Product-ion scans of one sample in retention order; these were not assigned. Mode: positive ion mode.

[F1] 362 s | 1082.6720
126.0221	97
209.1324	66
227.1432	70
319.2417	144
337.2526	352
462.2673	999
480.2780	249
498.2881	166
516.2991	139
533.3273	50

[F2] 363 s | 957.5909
137.0233	147
194.0813	999
211.1081	47
265.1547	84
282.1810	220
302.1720	43
366.2016	27
396.1777	23
438.1872	421
957.5911	165

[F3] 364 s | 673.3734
177.0883	999
207.0989	741
253.1401	63
269.1370	19
283.1513	453
301.1614	81
329.1914	17
359.2032	24
377.2139	22
560.2612	35

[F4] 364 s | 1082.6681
126.0218	86
209.1322	45
227.1425	64
319.2420	159
337.2525	482
462.2672	999
480.2769	241
498.2871	200
516.2988	139
533.3229	66

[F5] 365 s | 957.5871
137.0233	168
194.0812	999
211.1075	40
265.1540	106
282.1810	213
302.1706	49
324.1905	31
366.2030	24
438.1871	408
957.5889	190

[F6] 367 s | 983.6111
137.0235	199
194.0814	999
211.1089	37
265.1535	89
282.1815	241
302.1696	40
396.1757	39
438.1876	455
463.2679	40
983.6094	185

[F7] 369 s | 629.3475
163.0731	10
177.0883	999
207.0990	761
253.1408	52
269.1358	27
283.1513	493
301.1618	82
315.1766	15

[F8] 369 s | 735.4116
177.0884	999
193.1198	39
207.0989	847
223.1303	88
237.1100	50
253.1405	175
283.1512	466
301.1618	59
329.1935	150
377.2126	43

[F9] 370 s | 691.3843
163.0728	198
177.0883	996
207.0990	999
239.1247	119
253.1405	128
269.1360	91
283.1514	550
301.1608	112
377.2143	39
550.4891	39

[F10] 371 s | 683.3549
325.0560	15
337.1595	999
369.1858	218
497.2320	16
683.3563	228

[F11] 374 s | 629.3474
110.0705	23
117.1175	26
163.0726	37
177.0884	999
207.0989	836
253.1404	59
283.1512	558
301.1615	74
595.1158	25

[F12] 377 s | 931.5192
163.0727	384
177.0883	999
207.0990	847
239.1251	298
253.1404	260
269.1352	73
283.1513	491
301.1623	110
315.1770	82
597.3198	174

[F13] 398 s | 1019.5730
163.0730	34
177.0883	999
207.0988	853
253.1401	65
283.1513	582
301.1623	76
329.1924	47
359.2031	75
377.2142	95
597.3215	108

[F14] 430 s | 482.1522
223.0637	941
225.0427	747
225.0605	228
227.0225	115
243.0701	228
281.0510	103
283.0308	35
297.0822	189
299.0618	999
446.9620	22

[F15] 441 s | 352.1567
85.0653	101
91.0547	23
103.0547	20
147.0616	12
175.0559	37
185.1540	12
191.0509	317
259.1137	999
261.0564	36
303.1035	126

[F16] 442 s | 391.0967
149.0234	999
167.0336	68
177.0886	787
187.0369	146
207.0990	533
210.9901	67
283.1513	169
315.0805	71
350.1385	58
377.0823	117

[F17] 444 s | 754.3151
91.0547	117
147.0439	35
175.0562	40
191.0508	374
293.0981	123
303.1035	473
336.0895	50
337.0880	999
338.0919	56
475.1332	37

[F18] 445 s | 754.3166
91.0547	107
147.0435	39
175.0562	44
191.0510	347
293.0981	108
303.1035	420
336.0917	42
337.0880	999
338.0918	35
475.1369	38

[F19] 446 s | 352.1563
85.0654	123
91.0547	22
103.0547	41
147.0609	24
175.0562	36
190.0544	17
191.0510	857
259.1137	999
261.0565	98
303.1035	295

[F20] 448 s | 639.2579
89.0603	49
91.0547	147
147.0438	45
157.0661	70
190.0540	46
191.0509	688
285.0931	55
303.1035	999
303.1388	52
337.0883	85

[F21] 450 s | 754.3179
91.0547	107
147.0436	40
175.0561	61
191.0510	428
293.0981	138
303.1035	501
336.0917	55
337.0880	999
338.0920	55
509.1221	38

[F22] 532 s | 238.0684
80.9486	21
90.8744	22
138.0526	585
141.0161	28
169.1337	67
197.1285	586
238.0685	999

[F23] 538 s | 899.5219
137.0234	175
194.0812	999
211.1071	50
265.1549	102
282.1814	283
302.1713	53
366.2018	51
421.1603	36
438.1876	501
522.8932	35

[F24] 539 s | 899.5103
137.0229	226
194.0812	999
211.1081	67
265.1541	135
282.1813	233
324.1927	63
396.1765	46
438.1872	447
584.6253	45
899.5125	234

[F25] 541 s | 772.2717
194.0805	121
218.0950	79
284.1058	475
335.0916	82
336.0997	121
420.1231	301
574.2529	197
591.2579	143
710.2674	125
728.2817	999

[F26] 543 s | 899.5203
137.0232	196
194.0812	999
211.1066	49
237.2810	31
265.1544	72
282.1809	238
302.1711	41
438.1880	433
604.5074	31
899.5071	188

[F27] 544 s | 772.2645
194.0807	98
284.1054	526
335.0913	104
336.1025	94
420.1211	297
455.2413	90
574.2562	219
591.2544	131
592.2654	116
728.2826	999

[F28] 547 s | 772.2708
194.0814	97
284.1057	690
324.1937	94
335.0937	113
336.1007	121
420.1229	399
455.2455	95
574.2561	169
591.2578	171
728.2827	999

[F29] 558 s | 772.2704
194.0817	132
277.0295	65
284.1049	557
354.1122	105
380.0875	66
420.1216	240
574.2556	191
591.2574	179
592.2665	73
728.2832	999

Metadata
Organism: Alteromonas
Instrument: Q Exactive
Extract: PPL SPE, acidified to pH 2
Genotype: wild type
Method: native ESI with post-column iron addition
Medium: iron-free medium
Data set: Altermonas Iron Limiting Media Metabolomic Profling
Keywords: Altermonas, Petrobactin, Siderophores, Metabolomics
